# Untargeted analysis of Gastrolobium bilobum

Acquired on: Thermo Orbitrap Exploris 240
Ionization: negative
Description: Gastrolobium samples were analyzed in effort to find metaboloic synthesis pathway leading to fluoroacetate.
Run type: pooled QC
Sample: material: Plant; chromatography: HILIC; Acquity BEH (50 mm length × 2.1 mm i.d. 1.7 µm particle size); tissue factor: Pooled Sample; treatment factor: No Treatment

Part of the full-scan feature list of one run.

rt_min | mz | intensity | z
1.61 | 286.9119 | 2.7e5 | -
1.61 | 178.8590 | 2.5e5 | -
1.61 | 212.9273 | 2.3e5 | -
1.61 | 158.9391 | 1.9e5 | -
1.61 | 176.8589 | 1.5e5 | -
1.61 | 158.8628 | 1.4e5 | -
1.62 | 285.1013 | 3.3e5 | -
1.62 | 166.8333 | 3.3e5 | -
1.62 | 236.9295 | 2.5e5 | -
1.62 | 265.8511 | 2.4e5 | -
1.62 | 177.8600 | 2.0e5 | -
1.62 | 137.8918 | 1.7e5 | -
1.62 | 182.8566 | 1.4e5 | -
1.62 | 182.8617 | 1.4e5 | -
1.62 | 230.8013 | 1.2e5 | -
1.62 | 192.8999 | 9.6e4 | -
1.62 | 253.1140 | 3.9e5 | -
1.62 | 182.8343 | 2.2e5 | -
1.62 | 136.8630 | 2.1e5 | -
1.62 | 132.9002 | 1.9e5 | -
1.62 | 247.0724 | 1.7e5 | -
1.62 | 216.0876 | 1.5e5 | -
1.62 | 96.9697 | 1.3e5 | -
1.63 | 258.7644 | 3.9e5 | -
1.63 | 256.7673 | 2.2e5 | -
1.63 | 120.9278 | 4.1e5 | -
1.64 | 299.1015 | 2.7e5 | -
1.65 | 548.7663 | 3.9e5 | -
1.65 | 77.0044 | 4.5e4 | -
1.65 | 550.7649 | 1.5e5 | -
1.65 | 716.6886 | 9.0e4 | 1
1.65 | 800.6501 | 6.8e4 | -
1.65 | 801.6500 | 6.5e4 | -
1.65 | 885.6110 | 5.2e4 | -
1.65 | 758.6697 | 4.7e4 | -
1.65 | 468.8018 | 4.7e4 | -
1.65 | 300.8784 | 4.6e4 | -
1.65 | 384.8404 | 4.4e4 | -
1.65 | 51.6454 | 3.0e4 | -
1.65 | 90.9997 | 2.7e5 | -
